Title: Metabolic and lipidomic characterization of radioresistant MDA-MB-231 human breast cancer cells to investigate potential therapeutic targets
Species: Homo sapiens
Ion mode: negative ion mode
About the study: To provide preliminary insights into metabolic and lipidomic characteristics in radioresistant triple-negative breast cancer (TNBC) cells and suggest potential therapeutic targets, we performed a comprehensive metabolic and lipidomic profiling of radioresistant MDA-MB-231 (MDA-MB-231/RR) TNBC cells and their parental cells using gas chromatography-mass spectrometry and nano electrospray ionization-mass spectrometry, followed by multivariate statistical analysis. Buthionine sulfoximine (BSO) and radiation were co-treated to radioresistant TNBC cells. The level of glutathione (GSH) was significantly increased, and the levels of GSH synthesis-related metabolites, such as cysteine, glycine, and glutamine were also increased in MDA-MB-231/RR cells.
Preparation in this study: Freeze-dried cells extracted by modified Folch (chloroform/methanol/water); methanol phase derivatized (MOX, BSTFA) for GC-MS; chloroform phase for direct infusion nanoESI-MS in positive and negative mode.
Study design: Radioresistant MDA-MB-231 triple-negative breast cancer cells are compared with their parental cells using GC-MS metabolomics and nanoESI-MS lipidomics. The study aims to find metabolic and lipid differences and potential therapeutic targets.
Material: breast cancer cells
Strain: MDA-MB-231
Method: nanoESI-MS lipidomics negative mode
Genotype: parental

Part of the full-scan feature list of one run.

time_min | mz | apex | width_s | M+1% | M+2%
0.24 | 583.6 | 5.1e3 | 4 | - | -
0.24 | 578.2 | 4.8e3 | 3 | 59 | -
0.24 | 836.6 | 4.3e3 | 3 | - | -
0.24 | 595.9 | 4.2e3 | 1 | - | -
0.24 | 552.2 | 3.3e3 | 7 | - | -
0.24 | 844.5 | 3.2e3 | 5 | - | -
0.24 | 835.1 | 3.2e3 | 2 | - | -
0.24 | 792.4 | 2.9e3 | 4 | - | -
0.24 | 635.9 | 2.6e3 | 2 | - | -
0.24 | 757.5 | 2.4e3 | 4 | - | -
0.25 | 593.0 | 3.1e3 | 9 | - | -
0.25 | 862.5 | 2.8e3 | 1 | - | -
0.25 | 642.1 | 2.4e3 | 11 | - | -
0.25 | 759.1 | 4.8e3 | 7 | - | -
0.25 | 580.2 | 4.1e3 | 7 | - | -
0.25 | 550.1 | 3.7e3 | 16 | - | -
0.25 | 606.3 | 3.6e3 | 6 | - | -
0.25 | 1014.7 | 3.3e3 | 1 | - | -
0.25 | 597.0 | 3.3e3 | 9 | - | -
0.25 | 1038.9 | 2.6e3 | 3 | - | -
0.25 | 609.9 | 5.9e3 | 10 | - | -
0.25 | 1068.0 | 3.1e3 | 7 | - | -
0.25 | 640.0 | 2.9e3 | 5 | - | -
0.25 | 804.6 | 2.8e3 | 5 | - | -
0.25 | 986.7 | 2.4e3 | 2 | - | -
0.25 | 567.2 | 4.8e3 | 14 | - | -
0.25 | 588.9 | 4.5e3 | 4 | - | -
0.25 | 614.7 | 3.2e3 | 7 | - | -
0.25 | 722.5 | 2.6e3 | 5 | - | -
0.25 | 600.3 | 2.4e3 | 1 | - | -
0.25 | 595.1 | 4.9e3 | 6 | - | -
0.25 | 617.9 | 3.2e3 | 4 | - | -
0.25 | 630.2 | 2.7e3 | 12 | - | -
0.25 | 716.5 | 2.7e3 | 2 | - | -
0.25 | 633.5 | 2.6e3 | 2 | - | -
0.25 | 773.8 | 2.4e3 | 2 | - | -
0.26 | 608.2 | 5.9e3 | 1 | - | -
0.26 | 539.3 | 5.8e3 | 2 | 39 | -
0.26 | 609.7 | 5.2e3 | 4 | - | -
0.26 | 819.5 | 3.3e3 | 7 | - | -
0.26 | 575.9 | 3.3e3 | 2 | - | -
0.26 | 632.3 | 3.0e3 | 4 | - | -
0.26 | 837.6 | 2.5e3 | 2 | - | -
0.26 | 1066.6 | 3.7e3 | 9 | - | -
0.26 | 556.5 | 3.6e3 | 4 | - | -
0.26 | 1040.5 | 3.5e3 | 8 | - | -
0.26 | 732.7 | 2.4e3 | 2 | - | -
0.26 | 511.3 | 6.2e3 | 1 | - | -
0.26 | 561.6 | 5.8e3 | 2 | - | -
0.26 | 835.8 | 5.0e3 | 4 | - | -
0.26 | 578.0 | 4.7e3 | 5 | - | -
0.26 | 810.1 | 4.1e3 | 11 | - | -
0.26 | 632.0 | 2.8e3 | 8 | - | -
0.26 | 635.1 | 2.7e3 | 6 | - | -
0.26 | 1043.3 | 2.7e3 | 5 | - | -
0.27 | 594.8 | 4.4e3 | 2 | - | -
0.27 | 633.0 | 3.4e3 | 10 | - | -
0.27 | 775.6 | 3.4e3 | 2 | - | -
0.27 | 1065.4 | 3.0e3 | 1 | - | -
0.27 | 577.1 | 2.7e3 | 12 | - | -
0.27 | 591.1 | 3.9e3 | 12 | - | -
0.27 | 618.1 | 3.4e3 | 16 | - | -
0.27 | 746.6 | 3.1e3 | 5 | - | -
0.27 | 792.4 | 3.0e3 | 13 | - | -
0.27 | 862.0 | 2.5e3 | 1 | - | -
0.27 | 538.2 | 6.3e3 | 9 | - | -
0.27 | 507.1 | 2.8e3 | 4 | - | -
0.27 | 598.3 | 2.6e3 | 1 | - | -
0.27 | 621.0 | 2.5e3 | 11 | - | -
0.27 | 510.7 | 3.7e3 | 2 | - | -
0.27 | 820.5 | 2.7e3 | 8 | - | -
0.27 | 596.5 | 4.7e3 | 2 | - | -
0.27 | 718.6 | 4.7e3 | 3 | - | -
0.27 | 600.0 | 3.0e3 | 10 | - | -
0.28 | 567.5 | 4.8e3 | 1 | - | -
0.28 | 613.2 | 4.6e3 | 7 | - | -
0.28 | 611.6 | 4.2e3 | 4 | - | -
0.28 | 805.7 | 3.6e3 | 7 | - | -
0.28 | 589.5 | 3.5e3 | 2 | - | -
0.28 | 718.9 | 3.5e3 | 1 | - | -
0.28 | 1064.5 | 3.1e3 | 5 | - | -
0.28 | 1069.6 | 2.8e3 | 5 | 56 | -
0.28 | 816.5 | 2.6e3 | 1 | - | -
0.28 | 859.5 | 2.6e3 | 8 | - | -
0.28 | 1037.4 | 2.6e3 | 5 | - | -
0.28 | 777.6 | 2.4e3 | 4 | - | -
0.28 | 784.9 | 5.3e3 | 6 | - | -
0.28 | 864.6 | 3.9e3 | 11 | - | -
0.28 | 833.4 | 3.7e3 | 7 | - | -
0.28 | 818.1 | 3.3e3 | 1 | - | -
0.28 | 569.1 | 3.0e3 | 3 | - | -
0.28 | 1061.3 | 2.5e3 | 8 | - | -
0.28 | 716.5 | 2.4e3 | 4 | 61 | -
0.28 | 583.2 | 5.6e3 | 3 | - | -
0.28 | 578.0 | 4.4e3 | 8 | - | -
0.28 | 592.4 | 3.4e3 | 1 | - | -
0.28 | 746.5 | 3.3e3 | 3 | - | -
0.28 | 776.6 | 3.8e3 | 8 | 39 | -
0.28 | 783.5 | 3.2e3 | 7 | - | -
0.28 | 791.4 | 3.1e3 | 4 | 81 | -
